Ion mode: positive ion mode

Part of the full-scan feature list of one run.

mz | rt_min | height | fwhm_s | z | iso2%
663.110 | 4.89 | 5.1e1 | 4 | - | -
367.015 | 4.89 | 5.0e1 | 2 | - | -
1399.240 | 4.89 | 4.8e1 | 4 | 1 | -
396.010 | 4.89 | 4.5e1 | 5 | - | -
1085.144 | 4.89 | 4.5e1 | 3 | 1 | -
700.624 | 4.89 | 4.1e1 | 4 | - | -
1385.275 | 4.90 | 1.4e2 | 3 | 1 | -
633.100 | 4.90 | 1.4e2 | 4 | - | -
987.203 | 4.90 | 1.2e2 | 3 | 1 | 24
1414.244 | 4.90 | 1.2e2 | 4 | - | -
1059.148 | 4.90 | 1.0e2 | 4 | 1 | 53
512.202 | 4.90 | 7.7e1 | 4 | - | -
327.067 | 4.90 | 7.2e1 | 5 | - | -
359.111 | 4.90 | 6.8e1 | 4 | - | -
545.118 | 4.90 | 6.7e1 | 4 | - | -
601.057 | 4.90 | 6.6e1 | 4 | 1 | -
1019.213 | 4.90 | 4.7e1 | 4 | - | -
207.288 | 4.90 | 4.6e1 | 3 | - | -
743.085 | 4.90 | 4.1e1 | 4 | - | -
1072.164 | 4.90 | 4.1e1 | 3 | - | -
1043.191 | 4.90 | 3.7e1 | 5 | - | -
363.062 | 4.90 | 1.5e2 | 4 | - | -
1073.159 | 4.90 | 1.1e2 | 4 | - | -
383.105 | 4.90 | 1.0e2 | 5 | - | -
513.084 | 4.90 | 9.6e1 | 5 | - | -
503.114 | 4.90 | 8.4e1 | 3 | - | -
355.063 | 4.90 | 7.0e1 | 4 | - | -
369.091 | 4.90 | 6.2e1 | 3 | - | -
373.076 | 4.90 | 6.2e1 | 4 | - | -
695.138 | 4.90 | 6.0e1 | 3 | - | -
331.116 | 4.90 | 5.9e1 | 5 | - | -
665.128 | 4.90 | 5.6e1 | 4 | - | -
589.109 | 4.90 | 4.9e1 | 4 | - | -
664.121 | 4.90 | 4.8e1 | 4 | - | -
499.068 | 4.90 | 4.7e1 | 6 | - | -
394.006 | 4.91 | 8.2e1 | 5 | - | -
440.007 | 4.91 | 4.7e1 | 6 | - | -
437.029 | 4.91 | 3.6e1 | 5 | - | -
471.171 | 4.91 | 3.6e1 | 3 | - | -
517.126 | 4.92 | 1.3e2 | 5 | 1 | -
